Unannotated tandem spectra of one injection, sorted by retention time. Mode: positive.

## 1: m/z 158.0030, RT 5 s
78.9976=0.087  88.9689=0.051  90.9481=0.100  97.0080=0.375  106.9922=0.461  107.9507=0.043  113.9639=0.197  114.0565=0.035  116.0707=0.078  117.9609=0.035  125.0026=1.000  125.9613=0.057  128.9508=0.220  131.9742=0.208  135.9453=0.119  146.9612=0.160  149.9849=0.059  153.9559=0.083

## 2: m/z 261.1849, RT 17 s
103.0131=0.024  116.0542=0.065  128.1532=0.027  149.0250=0.155  163.1126=0.032  205.1247=0.115  261.1845=1.000

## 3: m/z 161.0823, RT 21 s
79.0304=0.097  80.0506=0.028  81.0456=0.028  92.0507=0.091  93.0452=0.560  95.0609=0.140  96.0448=0.178  105.0349=0.122  105.0714=0.077  107.0614=0.030  108.0567=0.032  110.0611=0.028  111.0563=0.061  117.0555=0.024  119.0604=0.160  120.0559=0.795  121.0645=0.201  133.0657=0.026  133.1024=0.033  134.0619=0.032  134.0712=0.155  135.0811=0.040  161.0840=1.000

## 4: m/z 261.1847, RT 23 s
116.0539=0.037  120.0819=0.038  149.0254=0.204  205.1247=0.123  239.0964=0.027  251.1963=0.026  261.1847=1.000

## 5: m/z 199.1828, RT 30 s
83.9302=0.030  84.9380=0.038  88.9689=0.069  90.9481=0.035  96.9379=0.045  102.9485=0.133  107.9507=0.035  113.9639=0.031  114.9484=0.120  116.1437=0.056  119.9511=0.035  125.9614=0.044  126.9720=0.031  128.9508=0.299  131.9742=0.086  132.9587=0.174  135.9453=0.116  137.9641=0.171  146.9613=0.186  149.9847=0.044  153.9573=0.111  153.9794=0.035  155.9746=1.000  156.9826=0.190  158.9611=0.061  159.9457=0.107  159.9686=0.048  173.9852=0.188  174.9931=0.125  176.9836=0.087  177.9563=0.821  177.9785=0.056  190.9877=0.107  194.9434=0.276  195.9433=0.033

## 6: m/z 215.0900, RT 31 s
84.9602=0.239  116.0708=0.235  157.0260=1.000  158.9299=0.068  170.0586=0.065  176.9410=0.157  192.9486=0.196  193.9472=0.224  194.9518=0.055  204.9375=0.080  206.9374=0.038  215.0893=0.358

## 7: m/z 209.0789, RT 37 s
81.0711=0.037  84.9602=0.173  87.0452=0.040  93.0709=0.059  95.0869=0.046  107.0503=0.032  118.0508=0.033  121.0659=0.032  133.1027=0.031  149.0598=0.320  149.0975=0.034  151.0409=0.134  167.9788=0.033  176.9823=0.046  177.0565=0.078  182.9099=0.036  184.9713=0.035  185.9304=0.326  185.9897=0.031  186.9383=0.085  186.9679=0.370  187.0287=0.035  190.9367=0.177  192.1020=0.223  200.9184=0.581  203.9383=1.000  204.9402=0.042  204.9779=0.044  209.0821=0.269

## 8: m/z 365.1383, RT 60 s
87.8884=0.053  90.9780=0.204  120.0156=0.043  312.9429=0.060  343.8264=0.079  365.1376=1.000

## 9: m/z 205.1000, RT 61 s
84.9606=0.052  116.0542=0.063  118.0669=0.087  132.0824=0.066  139.9840=0.087  141.9782=0.123  144.0809=0.125  146.0600=0.685  147.0656=0.071  148.0883=0.032  149.0250=0.061  155.9780=0.048  159.0936=0.081  163.9428=0.093  181.9536=0.078  188.0705=1.000  189.0743=0.185  194.9461=0.084

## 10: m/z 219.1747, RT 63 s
84.9611=0.189  90.9781=0.576  97.1027=0.029  105.0347=0.061  111.0454=0.030  119.0866=0.034  120.9817=0.046  133.1022=0.038  147.0817=0.036  161.0614=0.058  161.0977=0.069  161.1334=0.042  166.1245=0.034  172.9548=0.119  174.9875=0.242  175.1128=0.035  176.0726=0.029  190.9661=0.031  193.0063=0.032  194.9435=0.299  195.9435=0.668  196.9402=0.943  197.9424=0.061  198.0037=0.139  203.1459=0.118  205.1609=0.051  208.9594=0.032  214.9536=0.146  219.1778=1.000

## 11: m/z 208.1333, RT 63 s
84.9603=0.131  93.0711=0.033  105.0711=0.036  107.0509=0.077  118.0514=0.039  121.0661=0.032  149.0597=0.664  150.0654=0.094  151.0410=0.116  174.9877=0.189  176.9825=0.039  177.0579=0.087  184.9693=1.000  185.9304=0.268  185.9730=0.081  186.9378=0.035  186.9679=0.341  191.0725=0.032  192.1020=0.156  198.9258=0.036  199.9252=0.044  203.9382=0.768  204.9772=0.035  208.1365=0.607

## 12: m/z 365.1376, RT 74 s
90.9779=0.144  118.0218=0.053  121.9507=0.054  129.8896=0.057  185.9005=0.061  365.1364=1.000

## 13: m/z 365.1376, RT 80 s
90.9777=0.100  91.0626=0.059  122.1195=0.056  140.0691=0.105  365.1374=1.000

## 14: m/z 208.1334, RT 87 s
84.9610=0.217  102.9713=0.033  107.0507=0.102  121.0665=0.082  143.9980=0.048  149.0597=1.000  150.0660=0.180  151.0409=0.098  167.9789=0.030  174.9875=0.250  176.9818=0.039  177.0572=0.080  184.9692=0.904  185.9277=0.224  185.9724=0.044  185.9898=0.041  186.9380=0.032  186.9679=0.298  189.9414=0.036  191.0730=0.044  192.1017=0.210  198.9249=0.033  199.9249=0.036  203.9382=0.665  204.9781=0.032  208.1364=0.841

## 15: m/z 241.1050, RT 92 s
105.0353=1.000  106.0382=0.035  176.9355=0.037  194.9469=0.645  195.9468=0.092  196.9413=0.060  212.9563=0.041  217.9404=0.035  217.9631=0.534  218.9646=0.116  219.9601=0.042  241.1084=0.249

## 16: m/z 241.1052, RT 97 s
95.0508=0.030  95.0868=0.032  105.0338=1.000  155.9775=0.031  194.9433=0.518  195.9464=0.113  196.9437=0.096  212.9559=0.036  217.9594=0.491  218.9629=0.116  219.9603=0.034  241.1045=0.345

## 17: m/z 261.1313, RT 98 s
75.0891=0.017  84.9610=0.165  90.9782=0.030  116.0546=0.025  116.0720=0.100  120.0824=0.117  149.0254=0.098  159.0813=0.036  203.0731=0.021  237.9120=0.167  238.2847=0.021  238.8967=0.024  238.9297=0.152  244.9391=0.027  256.9445=0.109  261.1309=1.000

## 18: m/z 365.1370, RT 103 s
90.9781=0.140  140.0699=0.136  229.7827=0.064  365.1361=1.000

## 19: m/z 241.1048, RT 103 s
81.0711=0.030  84.9605=0.070  95.0867=0.034  105.0338=1.000  176.9350=0.033  194.9436=0.574  195.9462=0.092  196.9424=0.082  201.0225=0.035  212.9561=0.045  217.9595=0.448  218.9626=0.110  241.1041=0.766

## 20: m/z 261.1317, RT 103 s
84.9611=0.148  88.9579=0.025  90.9781=0.039  102.9717=0.025  116.0709=0.185  120.0823=0.201  133.0667=0.027  149.0256=0.127  151.9775=0.028  184.1353=0.042  237.9118=0.178  238.9326=0.098  255.9225=0.039  256.9440=0.123  261.1306=1.000

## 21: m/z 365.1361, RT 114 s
90.9779=1.000  140.0691=0.895  362.3851=0.586

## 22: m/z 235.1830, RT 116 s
84.9610=0.084  86.0969=1.000  87.1012=0.034  99.9884=0.110  117.9977=0.131  149.0609=0.031  169.9349=0.035  177.0569=0.110  179.1093=0.070  183.9146=0.190  188.9707=0.033  193.9318=0.062  201.9230=0.176  203.9384=0.130  207.0565=0.039  212.9668=0.066  213.9224=0.772  231.9363=0.115  235.1869=0.188

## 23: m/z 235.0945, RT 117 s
84.9612=0.119  86.0979=0.826  90.9779=0.043  99.9885=0.168  113.9648=0.046  117.9991=0.185  163.0290=0.031  175.0771=0.033  177.0573=0.124  177.0914=0.060  179.1084=0.039  183.9147=0.241  188.9708=0.054  194.9459=0.033  201.9223=0.220  203.9413=0.179  206.9816=0.130  207.0571=0.098  211.9870=0.036  212.9668=0.055  213.9225=1.000  219.9355=0.046  230.9558=0.036  231.9367=0.138  235.0979=0.437

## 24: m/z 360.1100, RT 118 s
86.0975=0.061  91.1037=0.046  105.0343=0.052  120.8956=0.046  143.0315=0.668  150.8700=0.047  163.0758=0.052  212.9283=0.051  232.9331=0.053  251.9430=0.049  316.1184=0.057  338.8102=0.070  338.8578=0.051  356.8705=0.089  360.1053=1.000

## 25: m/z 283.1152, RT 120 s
81.0711=0.151  89.0611=1.000  95.0868=0.285  109.1024=0.270  119.0871=0.153  133.0877=0.856  150.0571=0.757  169.0541=0.162  232.9321=0.249  254.0181=0.175  260.9354=0.342  261.0457=0.744  265.1437=0.561

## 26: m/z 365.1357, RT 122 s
90.9779=1.000  140.0695=0.346  206.9315=0.262  224.9422=0.382  257.8949=0.268  331.8657=0.308

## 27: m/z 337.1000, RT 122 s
76.8873=0.010  85.0298=0.023  127.0405=0.010  130.0652=0.234  131.0699=0.012  149.0723=0.012  172.0783=0.049  176.0732=0.225  194.0629=0.011  218.0843=0.052  274.1106=0.020  296.1534=0.041  315.8875=0.027  337.1040=1.000

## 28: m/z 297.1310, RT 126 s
81.0711=0.056  84.9611=0.089  95.0869=0.055  135.0456=0.169  161.0610=0.092  176.9403=0.065  200.9198=0.052  228.9156=0.058  232.9315=0.272  250.9438=0.295  256.9095=0.128  274.9205=0.059  279.1624=0.048  280.8934=0.052  281.1421=0.063  297.1349=1.000

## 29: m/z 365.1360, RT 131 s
90.9774=0.790  140.0696=1.000  205.0860=0.487  241.8112=0.501

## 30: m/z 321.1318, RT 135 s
76.9965=0.021  84.9609=0.032  126.8354=0.021  136.0625=0.026  166.0583=0.025  194.0280=0.025  256.9128=0.028  275.8469=0.022  321.1307=1.000

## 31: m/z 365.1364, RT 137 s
81.0888=0.165  90.9778=0.324  136.0545=0.172  136.0632=1.000  140.0696=0.201  335.8586=0.179

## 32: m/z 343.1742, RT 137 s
86.0971=0.533  89.0559=0.033  89.0611=0.161  105.0347=0.135  133.0874=0.069  163.0775=0.256  165.0372=0.038  182.9947=0.033  183.0106=0.034  185.1651=0.309  199.1834=0.157  213.1637=0.146  229.1582=0.069  299.1502=0.049  325.1667=0.214  327.2066=0.057  343.1731=1.000

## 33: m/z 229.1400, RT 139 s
81.0713=0.022  84.9603=0.209  93.0716=0.021  95.0867=0.028  99.0824=0.016  102.9713=0.030  105.0349=0.025  109.1028=0.026  111.0819=0.032  124.0881=0.028  142.1250=0.020  146.0876=0.025  148.0887=0.096  164.9852=0.022  168.1400=0.025  184.1717=0.021  186.1509=0.036  189.1155=0.042  192.9138=0.149  200.9213=0.111  207.9473=0.026  210.9247=0.088  211.1284=0.060  213.0435=0.169  213.1141=0.025  218.9317=0.042  229.1410=1.000

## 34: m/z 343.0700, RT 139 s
80.9743=0.031  86.0970=0.404  89.0611=0.052  105.0351=0.150  133.0876=0.038  137.0612=0.032  152.9210=0.030  163.0777=0.193  174.9987=0.031  185.1651=0.312  213.1633=0.134  232.9301=0.050  299.1512=0.056  307.0992=0.044  325.1675=0.118  343.0682=1.000

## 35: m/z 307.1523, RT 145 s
84.0819=0.028  124.0876=0.037  152.0584=0.032  167.0704=0.037  289.1445=0.045  290.2149=0.047  291.1585=0.054  303.1203=0.031  307.1566=1.000

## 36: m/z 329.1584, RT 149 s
101.0610=0.076  107.0621=0.059  124.0885=0.236  137.0611=0.049  148.0889=0.050  165.1151=0.186  175.1446=0.048  207.1237=0.326  237.1415=0.049  297.1329=0.098  306.8958=0.055  329.1577=1.000

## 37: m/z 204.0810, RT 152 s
84.9610=0.030  107.0867=0.008  112.1133=0.014  113.9640=0.054  116.0538=0.008  116.9674=0.011  129.1405=0.034  139.1130=0.009  139.9821=0.257  140.9838=0.028  141.9783=0.054  147.0822=0.025  148.0888=0.011  149.0251=0.022  163.0013=0.032  163.9420=0.010  164.9957=0.011  177.0200=0.008  182.9585=0.009  204.0807=1.000

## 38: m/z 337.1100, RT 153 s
89.0607=0.022  121.0778=0.015  149.0709=0.403  150.0757=0.035  279.1036=0.063  296.1546=0.037  315.8909=0.025  323.7229=0.018  337.1093=1.000

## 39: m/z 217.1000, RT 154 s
133.0667=0.089  155.0725=0.062  157.0266=0.131  164.0852=0.056  172.1340=0.048  172.9535=0.135  177.0910=0.132  190.9659=0.067  193.9501=0.110  194.9434=1.000  195.9463=0.109  201.1151=0.030  212.9533=0.133

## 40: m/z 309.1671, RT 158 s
93.0715=0.227  95.0502=0.200  95.0868=0.275  109.0663=0.295  175.0776=1.000  209.0942=0.223  209.1626=0.235  286.9268=0.561  291.1607=0.489

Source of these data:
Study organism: Homo sapiens
Acquired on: Q Exactive
Preparation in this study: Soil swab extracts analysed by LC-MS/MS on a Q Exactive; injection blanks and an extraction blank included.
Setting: pine forest
Time: 12 days since placement
Treatment: corpse decomposition
Health: post rupture
Material: soil beneath corpse left hip
Title: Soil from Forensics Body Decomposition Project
